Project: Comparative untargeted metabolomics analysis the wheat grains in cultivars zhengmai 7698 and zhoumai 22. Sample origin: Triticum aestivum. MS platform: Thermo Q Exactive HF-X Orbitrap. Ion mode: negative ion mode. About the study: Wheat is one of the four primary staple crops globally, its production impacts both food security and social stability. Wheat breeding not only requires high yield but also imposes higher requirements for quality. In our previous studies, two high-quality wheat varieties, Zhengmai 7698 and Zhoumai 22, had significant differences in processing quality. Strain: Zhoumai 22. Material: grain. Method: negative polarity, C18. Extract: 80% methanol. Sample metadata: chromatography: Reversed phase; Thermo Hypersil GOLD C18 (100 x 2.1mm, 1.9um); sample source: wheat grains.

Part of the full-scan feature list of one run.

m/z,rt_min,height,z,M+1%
361.010,6.23,5.0e6,-,-
465.018,6.23,5.0e6,-,-
353.004,6.23,4.8e6,-,-
367.211,6.23,4.3e6,-,-
417.017,6.23,4.3e6,-,-
453.018,6.23,4.1e6,-,-
556.234,6.23,3.6e6,-,-
399.026,6.23,3.2e6,-,-
236.979,6.23,2.6e6,-,-
425.024,6.23,2.6e6,-,-
339.088,6.23,2.4e6,-,-
229.144,6.23,2.4e6,-,-
531.181,6.23,1.8e6,-,-
563.014,6.23,1.7e6,-,-
256.985,6.24,9.9e6,-,-
356.999,6.24,8.3e6,-,-
305.003,6.24,6.9e6,-,-
421.012,6.24,5.2e6,-,-
441.247,6.24,5.1e6,-,-
379.001,6.24,4.9e6,-,-
325.009,6.24,4.6e6,-,-
447.027,6.24,4.4e6,-,-
497.025,6.24,3.8e6,-,-
380.998,6.24,3.7e6,-,-
319.018,6.24,3.5e6,-,-
408.992,6.24,3.4e6,-,-
305.098,6.24,3.4e6,-,-
369.017,6.24,2.7e6,-,-
466.996,6.24,2.7e6,-,-
223.145,6.24,2.5e6,-,-
461.024,6.24,2.5e6,-,-
459.027,6.24,2.5e6,-,-
197.118,6.24,2.4e6,-,-
513.018,6.24,2.4e6,-,-
389.023,6.24,2.4e6,-,-
375.026,6.24,2.2e6,-,-
436.986,6.24,1.9e6,-,-
373.029,6.24,1.8e6,-,-
423.027,6.24,1.8e6,-,-
407.033,6.24,1.6e6,-,-
523.041,6.24,1.4e6,-,-
337.010,6.25,4.9e6,-,-
317.005,6.25,4.9e6,-,-
346.994,6.25,4.7e6,-,-
413.220,6.25,4.7e6,-,-
221.082,6.25,3.7e6,-,-
515.286,6.25,3.1e6,-,-
475.021,6.25,2.9e6,-,-
429.037,6.25,2.9e6,-,-
360.992,6.25,2.9e6,-,-
342.983,6.25,2.6e6,-,-
398.989,6.25,2.3e6,-,-
361.029,6.25,1.8e6,-,-
511.002,6.25,1.8e6,-,-
409.187,6.25,1.7e6,-,-
413.042,6.25,1.5e6,-,-
389.255,6.25,1.4e6,-,-
233.116,6.25,1.3e6,-,-
455.014,6.26,5.7e6,-,-
338.989,6.26,4.3e6,-,-
157.086,6.26,2.6e6,-,-
447.261,6.26,2.2e6,-,-
225.074,6.26,1.9e6,-,-
430.996,6.27,3.0e6,-,-
362.989,6.27,2.9e6,-,-
443.034,6.27,1.9e6,-,-
559.041,6.27,1.8e6,-,-
415.235,6.27,1.8e6,-,-
375.179,6.27,1.4e6,-,-
199.134,6.28,5.2e6,-,-
374.989,6.28,5.1e6,-,-
406.995,6.28,4.0e6,-,-
312.992,6.28,4.0e6,-,-
282.981,6.28,3.3e6,-,-
439.232,6.28,2.4e6,-,-
403.270,6.29,9.8e6,1,23
435.958,6.29,3.5e6,-,-
447.008,6.29,3.1e6,-,-
359.281,6.29,2.8e6,-,-
431.033,6.29,2.5e6,-,-
467.225,6.29,2.4e6,-,-
373.250,6.29,2.1e6,-,-
344.979,6.29,1.8e6,-,-
169.086,6.30,5.7e6,-,-
571.311,6.30,4.5e6,1,29
377.004,6.30,4.4e6,-,-
483.009,6.30,4.2e6,-,-
403.001,6.30,3.9e6,-,-
345.016,6.30,3.8e6,-,-
357.016,6.30,3.7e6,-,-
443.015,6.30,3.1e6,-,-
425.005,6.30,2.8e6,-,-
483.045,6.30,2.6e6,-,-
459.009,6.30,2.6e6,-,-
457.011,6.30,2.5e6,-,-
411.027,6.30,2.4e6,-,-
281.176,6.30,2.4e6,-,-
457.031,6.30,2.3e6,-,-
125.096,6.30,2.2e6,-,-
237.074,6.30,2.2e6,-,-
471.027,6.30,2.1e6,-,-
507.028,6.30,2.1e6,-,-
309.171,6.30,1.8e6,-,-
353.233,6.30,1.6e6,-,-
656.886,6.30,1.5e6,-,-
549.037,6.30,1.5e6,-,-
519.008,6.30,1.3e6,-,-
427.040,6.30,1.3e6,-,-
322.994,6.31,5.4e6,-,-
302.988,6.31,5.1e6,-,-
569.295,6.31,4.4e6,-,-
310.164,6.31,4.3e6,-,-
264.158,6.31,4.0e6,-,-
376.986,6.31,2.8e6,-,-
339.025,6.31,2.0e6,-,-
441.036,6.31,1.9e6,-,-
545.006,6.31,1.8e6,-,-
385.223,6.32,5.8e6,-,-
445.011,6.32,3.6e6,-,-
357.255,6.32,2.8e6,-,-
489.018,6.32,2.2e6,-,-
351.026,6.32,1.9e6,-,-
183.138,6.33,6.7e6,-,-
467.014,6.33,3.4e6,-,-
432.992,6.33,2.5e6,-,-
317.098,6.33,2.2e6,-,-
201.149,6.33,2.1e6,-,-
461.324,6.33,1.9e6,-,-
475.039,6.33,1.7e6,-,-
249.111,6.34,9.2e6,-,-
311.088,6.34,6.9e6,-,-
357.093,6.34,6.1e6,-,-
314.988,6.34,5.3e6,-,-
321.171,6.34,5.2e6,-,-
415.318,6.34,4.9e6,-,-
411.008,6.34,4.0e6,-,-
379.076,6.34,2.2e6,-,-
490.996,6.34,2.2e6,-,-
515.051,6.34,2.1e6,-,-
491.034,6.34,2.0e6,-,-
458.989,6.34,2.0e6,-,-
493.067,6.34,1.9e6,-,-
291.197,6.34,1.8e6,-,-
575.014,6.34,1.5e6,-,-
243.100,6.35,9.3e6,-,-
221.118,6.35,7.6e6,-,-
351.216,6.35,4.7e6,-,-
274.976,6.35,4.3e6,-,-
370.995,6.35,4.0e6,-,-
350.989,6.35,3.3e6,-,-
437.005,6.35,2.8e6,-,-
495.008,6.35,2.7e6,-,-
425.081,6.35,2.7e6,-,-
481.030,6.35,2.6e6,-,-
180.989,6.35,1.9e6,-,-
447.062,6.35,1.7e6,-,-
301.202,6.35,1.5e6,-,-
375.265,6.36,7.0e6,-,-
331.001,6.36,4.9e6,-,-
276.128,6.36,3.8e6,-,-
393.276,6.36,2.5e6,-,-
473.025,6.36,2.3e6,-,-
577.032,6.36,1.9e6,-,-
390.983,6.36,1.6e6,-,-
570.298,6.36,1.4e6,-,-
343.000,6.37,4.5e6,-,-
439.002,6.37,3.7e6,-,-
233.116,6.37,3.7e6,-,-
350.164,6.37,2.5e6,-,-
401.023,6.37,2.5e6,-,-
469.011,6.37,2.2e6,-,-
328.986,6.37,2.2e6,-,-
513.036,6.37,1.8e6,-,-
553.012,6.37,1.8e6,-,-
499.040,6.37,1.7e6,-,-
425.253,6.38,9.6e6,1,21
423.287,6.38,7.9e6,1,23
465.209,6.38,6.8e6,1,24
373.163,6.38,6.7e6,-,-
211.134,6.38,5.2e6,-,-
397.011,6.38,3.9e6,-,-
415.002,6.38,3.6e6,-,-
313.275,6.38,3.6e6,-,-
396.992,6.38,3.1e6,-,-
503.015,6.38,3.0e6,-,-
404.998,6.38,2.8e6,-,-
441.018,6.38,2.5e6,-,-
468.993,6.38,2.3e6,-,-
209.129,6.38,2.3e6,-,-
543.047,6.38,1.9e6,-,-
366.984,6.38,1.7e6,-,-
539.016,6.38,1.7e6,-,-
185.118,6.38,1.6e6,-,-
320.979,6.38,1.5e6,-,-
515.015,6.39,3.7e6,-,-
283.061,6.39,3.4e6,-,-
533.196,6.39,3.3e6,-,-
235.134,6.39,3.2e6,-,-
427.002,6.39,3.0e6,-,-
443.167,6.39,2.9e6,-,-
